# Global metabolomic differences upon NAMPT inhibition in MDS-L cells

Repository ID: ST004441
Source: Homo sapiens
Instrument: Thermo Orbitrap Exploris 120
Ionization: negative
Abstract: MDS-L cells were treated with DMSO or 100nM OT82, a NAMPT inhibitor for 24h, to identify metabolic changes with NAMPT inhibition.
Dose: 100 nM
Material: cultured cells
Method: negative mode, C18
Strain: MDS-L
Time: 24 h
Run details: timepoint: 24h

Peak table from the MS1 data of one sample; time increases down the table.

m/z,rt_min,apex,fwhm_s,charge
137.036,2.27,1.3e5,5,-
685.463,2.27,1.3e5,4,-
345.168,2.27,1.3e5,5,-
201.077,2.27,1.3e5,5,-
102.957,2.27,8.2e4,6,-
199.061,2.27,8.2e4,13,-
143.035,2.27,5.1e4,2,-
72.993,2.27,5.1e4,2,-
593.373,2.28,3.3e5,55,-
441.263,2.28,2.3e5,27,-
746.513,2.28,1.9e5,3,-
589.336,2.28,1.8e5,32,-
711.479,2.28,1.8e5,3,-
527.253,2.28,1.6e5,11,-
298.156,2.28,1.5e5,15,-
526.203,2.28,1.4e5,20,1
313.165,2.28,1.3e5,12,-
295.228,2.28,1.1e5,1,-
698.471,2.28,1.0e5,5,-
354.204,2.28,9.4e4,24,-
521.387,2.28,8.6e4,2,-
481.302,2.28,7.6e4,10,-
404.328,2.28,7.2e4,1,-
868.607,2.28,7.0e4,3,-
426.188,2.28,3.1e5,9,-
723.516,2.28,2.6e5,17,-
266.151,2.28,2.5e5,42,-
470.286,2.28,1.3e5,7,-
344.170,2.28,1.1e5,5,-
393.374,2.28,1.0e5,4,-
843.518,2.28,9.7e4,2,-
692.973,2.28,9.1e4,2,-
551.363,2.28,9.1e4,10,-
381.260,2.28,9.0e4,6,-
307.159,2.28,8.8e4,7,-
114.020,2.28,7.1e4,11,-
128.960,2.28,6.3e4,2,-
185.045,2.28,6.3e4,2,-
229.181,2.28,5.6e4,2,-
120.032,2.28,1.5e5,4,-
383.280,2.28,1.1e5,3,-
201.906,2.28,1.0e5,6,-
485.271,2.28,9.2e4,2,-
223.020,2.28,9.1e4,19,-
243.124,2.28,8.8e4,12,-
159.030,2.28,5.6e4,4,-
248.973,2.28,4.4e4,2,-
185.155,2.29,3.6e5,1,-
136.863,2.29,1.6e5,4,-
594.376,2.29,1.3e5,13,-
403.138,2.29,1.0e5,9,-
409.245,2.29,6.2e4,6,-
113.061,2.29,6.2e4,14,-
863.565,2.29,1.2e5,12,1
121.944,2.29,7.2e4,8,-
625.053,2.29,6.0e4,2,-
577.432,2.29,5.7e4,2,-
345.283,2.29,5.4e4,2,-
427.182,2.30,2.1e5,10,-
344.175,2.30,2.1e5,9,-
611.384,2.30,2.0e5,3,-
243.087,2.30,1.1e5,6,-
725.492,2.30,7.6e4,2,-
472.267,2.30,7.4e4,4,-
536.406,2.30,6.9e4,2,-
501.110,2.30,6.6e4,4,-
517.393,2.30,5.7e4,2,-
169.051,2.30,5.6e4,2,-
588.342,2.30,2.0e5,12,-
340.203,2.30,1.9e5,19,-
677.449,2.30,1.3e5,5,-
459.351,2.30,8.2e4,22,-
427.190,2.30,7.3e4,5,-
68.014,2.30,7.2e4,3,-
599.508,2.30,6.4e4,1,-
227.129,2.30,6.2e4,2,-
614.563,2.30,5.6e4,4,-
175.061,2.30,4.9e4,2,-
136.991,2.30,4.0e4,2,-
794.548,2.30,3.8e4,2,-
273.098,2.31,1.4e5,15,-
194.049,2.31,1.3e5,21,-
168.989,2.31,1.2e5,10,-
343.177,2.31,8.9e4,6,-
134.035,2.31,5.9e4,21,-
166.994,2.31,2.9e5,29,-
84.951,2.31,1.8e5,16,-
409.262,2.31,1.1e5,11,-
393.296,2.31,1.1e5,13,-
596.334,2.31,9.8e4,1,-
321.211,2.31,5.8e4,7,-
314.242,2.31,4.7e4,2,-
132.900,2.31,4.2e4,2,-
611.329,2.32,1.7e5,6,-
527.450,2.32,1.6e5,2,-
199.007,2.32,9.6e4,15,-
310.178,2.32,8.9e4,15,-
196.029,2.32,8.5e4,5,-
561.437,2.32,8.5e4,10,-
74.025,2.32,6.1e4,5,-
613.032,2.32,2.2e5,2,-
171.066,2.32,5.9e4,20,-
152.002,2.32,5.9e4,30,-
289.093,2.32,4.6e4,2,-
137.892,2.32,4.4e4,3,-
183.066,2.32,4.2e4,2,-
95.952,2.33,3.9e4,2,-
341.270,2.33,1.2e5,3,-
229.072,2.33,8.0e4,39,-
678.451,2.33,6.7e4,7,-
511.313,2.33,6.6e4,9,-
345.155,2.33,6.4e4,9,-
227.015,2.33,6.4e4,9,-
503.209,2.33,5.2e4,3,-
704.569,2.33,4.6e4,3,-
549.290,2.33,1.3e5,20,1
527.199,2.33,6.2e4,5,-
368.193,2.33,5.6e4,9,-
169.051,2.33,5.6e4,7,-
115.076,2.33,5.2e4,1,-
629.998,2.34,1.1e5,1,-
773.533,2.34,8.3e4,15,-
203.056,2.34,7.6e4,14,-
240.077,2.34,4.6e4,3,-
168.034,2.34,4.4e4,2,-
599.508,2.34,4.1e4,2,-
315.109,2.34,4.1e4,2,-
213.113,2.34,3.9e4,5,-
571.326,2.34,3.7e4,4,-
515.450,2.34,2.4e5,2,1
443.259,2.34,9.9e4,11,-
535.349,2.34,6.1e4,2,-
113.024,2.34,4.6e4,4,-
234.976,2.34,4.4e4,4,-
491.359,2.35,1.1e5,6,-
489.269,2.35,7.9e4,13,-
289.129,2.35,6.1e4,12,-
301.129,2.35,5.9e4,16,-
136.863,2.35,1.9e5,3,-
287.994,2.35,9.6e4,8,-
249.985,2.35,5.6e4,3,-
143.071,2.36,1.4e5,24,-
73.030,2.36,7.5e4,3,-
521.219,2.36,6.7e4,3,-
299.259,2.36,6.6e4,2,-
159.030,2.36,6.4e4,7,-
156.997,2.36,6.2e4,15,-
285.207,2.36,6.1e4,6,-
217.108,2.36,5.4e4,10,-
179.035,2.36,5.4e4,8,-
155.035,2.36,4.3e4,1,-
368.266,2.36,3.9e5,21,1
116.972,2.36,2.9e5,50,-
748.526,2.36,2.3e5,30,-
227.093,2.36,8.8e4,22,-
269.103,2.36,4.6e4,3,-
137.987,2.36,4.5e4,4,-
285.135,2.36,4.4e4,3,-
200.174,2.36,4.4e4,2,-
731.437,2.36,3.9e4,2,-
512.362,2.37,2.7e5,64,-
568.982,2.37,2.3e5,1,-
604.958,2.37,1.7e5,1,-
611.329,2.37,1.6e5,8,1
423.074,2.37,1.6e5,1,-
629.003,2.37,1.3e5,2,-
285.244,2.37,1.2e5,4,-
433.335,2.37,8.0e4,8,-
864.569,2.37,7.8e4,5,-
445.247,2.37,7.2e4,2,-
505.375,2.37,6.8e4,3,-
491.191,2.37,6.4e4,9,-
840.576,2.37,6.4e4,3,-
701.540,2.37,6.3e4,2,-
487.268,2.37,6.0e4,2,-
468.234,2.37,5.7e4,3,-
248.973,2.37,5.5e4,3,-
317.124,2.37,5.1e4,2,-
173.118,2.37,4.6e4,3,-
129.976,2.37,4.0e4,2,-
447.245,2.37,3.5e4,1,-
155.071,2.37,6.2e4,4,-
317.161,2.37,5.1e4,6,-
185.045,2.37,4.7e4,3,-
311.981,2.37,4.2e4,2,-
320.190,2.37,4.0e4,6,-
441.253,2.38,8.0e4,5,-
417.212,2.38,6.1e4,4,-
679.024,2.38,4.6e4,2,-
145.027,2.38,4.3e4,2,-
577.433,2.38,4.1e4,4,-
160.868,2.38,4.0e4,2,-
136.893,2.38,3.4e4,4,-
367.270,2.38,1.3e5,7,-
819.518,2.38,1.2e5,2,1
283.228,2.38,1.2e5,5,-
215.056,2.38,1.1e5,5,-
381.231,2.38,8.1e4,13,-
204.973,2.38,7.3e4,6,-
279.164,2.38,6.0e4,8,-
